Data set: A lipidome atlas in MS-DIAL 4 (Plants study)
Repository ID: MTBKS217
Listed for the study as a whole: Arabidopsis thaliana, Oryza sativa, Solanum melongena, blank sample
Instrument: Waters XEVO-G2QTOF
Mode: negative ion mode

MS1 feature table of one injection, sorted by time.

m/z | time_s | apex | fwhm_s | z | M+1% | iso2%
231.9317 | 652 | 5.1e2 | 4 | - | - | -
162.8902 | 652 | 3.6e2 | 4 | - | - | -
127.0477 | 652 | 5.4e2 | 3 | - | - | -
150.0702 | 652 | 3.3e2 | 3 | - | - | -
322.7168 | 652 | 2.7e2 | 4 | - | - | -
669.4478 | 653 | 4.8e2 | 5 | - | - | -
136.0478 | 653 | 4.1e2 | 2 | - | - | -
693.4510 | 653 | 3.7e2 | 4 | - | - | -
159.9754 | 653 | 4.5e2 | 4 | - | - | -
219.8457 | 653 | 3.4e2 | 6 | - | - | -
106.0418 | 653 | 3.6e2 | 11 | - | - | -
937.5301 | 653 | 3.0e2 | 2 | - | - | -
201.9503 | 653 | 2.6e2 | 2 | - | - | -
951.5123 | 654 | 2.6e2 | 2 | - | - | -
124.0512 | 654 | 5.8e2 | 6 | - | - | -
697.4784 | 654 | 5.4e2 | 3 | - | - | -
136.0507 | 654 | 3.9e2 | 1 | - | - | -
257.8189 | 654 | 3.4e2 | 4 | - | - | -
255.8214 | 654 | 3.3e2 | 2 | - | - | -
197.8052 | 654 | 3.1e2 | 2 | - | - | -
137.0371 | 654 | 4.2e2 | 1 | - | - | -
137.0107 | 654 | 2.7e2 | 2 | - | - | -
159.9788 | 655 | 5.0e2 | 4 | - | - | -
187.9422 | 655 | 4.5e2 | 3 | - | - | -
377.2735 | 655 | 3.3e2 | 3 | - | - | -
110.0381 | 656 | 3.6e2 | 1 | - | - | -
123.0571 | 656 | 4.1e2 | 1 | - | - | -
127.0510 | 656 | 2.9e2 | 4 | - | - | -
739.4491 | 656 | 4.2e2 | 2 | - | - | -
696.4726 | 656 | 3.6e2 | 5 | - | - | -
199.8072 | 656 | 3.2e2 | 2 | - | - | -
951.5264 | 656 | 5.2e2 | 2 | - | - | -
952.5136 | 656 | 3.4e2 | 4 | - | - | -
148.0515 | 656 | 3.0e2 | 5 | - | - | -
195.8125 | 657 | 2.7e2 | 3 | - | - | -
255.8206 | 657 | 4.2e2 | 1 | - | - | -
219.8483 | 657 | 2.6e2 | 2 | - | - | -
106.0386 | 657 | 3.1e2 | 2 | - | - | -
148.0549 | 657 | 3.1e2 | 2 | - | - | -
130.9908 | 657 | 2.8e2 | 3 | - | - | -
669.4549 | 658 | 6.3e2 | 1 | - | - | -
245.9453 | 658 | 3.6e2 | 4 | - | - | -
134.0362 | 658 | 2.7e2 | 2 | - | - | -
672.4825 | 658 | 3.1e2 | 4 | - | - | -
160.8906 | 658 | 3.1e2 | 1 | - | - | -
130.0431 | 658 | 2.7e2 | 2 | - | - | -
245.9506 | 658 | 4.0e2 | 2 | - | - | -
937.5319 | 659 | 2.5e2 | 1 | - | - | -
187.9461 | 659 | 4.3e2 | 1 | - | - | -
144.8795 | 659 | 4.4e2 | 5 | - | - | -
102.9334 | 659 | 2.8e2 | 4 | - | - | -
127.0520 | 659 | 3.5e2 | 1 | - | - | -
121.0420 | 659 | 2.8e2 | 3 | - | - | -
697.4817 | 660 | 3.2e2 | 4 | - | - | -
226.9001 | 660 | 2.5e2 | 1 | - | - | -
693.4621 | 660 | 3.9e2 | 5 | - | - | -
322.7189 | 660 | 3.5e2 | 2 | - | - | -
123.0603 | 660 | 2.8e2 | 1 | - | - | -
219.8410 | 660 | 2.8e2 | 3 | - | - | -
669.4505 | 660 | 4.8e2 | 2 | - | - | -
159.9760 | 660 | 4.6e2 | 3 | - | - | -
101.9345 | 660 | 3.5e2 | 1 | - | - | -
137.0099 | 660 | 2.8e2 | 2 | - | - | -
134.0361 | 660 | 2.7e2 | 2 | - | - | -
695.4721 | 661 | 6.2e2 | 8 | 1 | 42 | -
123.0528 | 661 | 3.1e2 | 2 | - | - | -
699.4814 | 661 | 2.7e2 | 3 | - | - | -
162.8871 | 661 | 2.6e2 | 2 | - | - | -
187.9408 | 662 | 4.6e2 | 4 | - | - | -
197.8076 | 662 | 2.9e2 | 5 | - | - | -
243.9523 | 662 | 2.7e2 | 5 | - | - | -
101.9303 | 662 | 3.8e2 | 2 | - | - | -
136.0503 | 662 | 2.6e2 | 4 | - | - | -
377.2710 | 662 | 2.5e2 | 2 | - | - | -
322.7137 | 662 | 3.3e2 | 3 | - | - | -
123.0565 | 662 | 2.9e2 | 2 | - | - | -
245.9467 | 662 | 2.8e2 | 3 | - | - | -
122.0367 | 662 | 2.6e2 | 3 | - | - | -
693.4474 | 663 | 3.3e2 | 4 | - | - | -
257.8193 | 663 | 3.0e2 | 2 | - | - | -
110.0374 | 663 | 2.9e2 | 5 | - | - | -
937.5357 | 663 | 4.0e2 | 3 | - | - | -
694.4651 | 663 | 3.4e2 | 1 | - | - | -
120.0562 | 663 | 2.5e2 | 3 | - | - | -
231.9323 | 663 | 4.8e2 | 8 | - | - | -
144.8822 | 663 | 4.6e2 | 3 | - | - | -
696.4733 | 663 | 3.8e2 | 2 | - | - | -
187.9446 | 664 | 2.7e2 | 2 | - | - | -
160.8935 | 664 | 3.0e2 | 2 | - | - | -
221.8439 | 664 | 2.7e2 | 4 | - | - | -
107.0243 | 664 | 2.7e2 | 2 | - | - | -
699.4973 | 664 | 2.4e2 | 1 | - | - | -
146.9640 | 664 | 4.7e2 | 2 | - | - | -
758.4451 | 664 | 3.0e2 | 2 | - | - | -
144.8787 | 665 | 3.4e2 | 1 | - | - | -
182.8371 | 665 | 2.4e2 | 3 | - | - | -
937.5480 | 665 | 3.6e2 | 3 | - | - | -
127.0481 | 665 | 3.1e2 | 3 | - | - | -
201.9575 | 666 | 2.6e2 | 2 | - | - | -
231.9357 | 666 | 3.3e2 | 2 | - | - | -
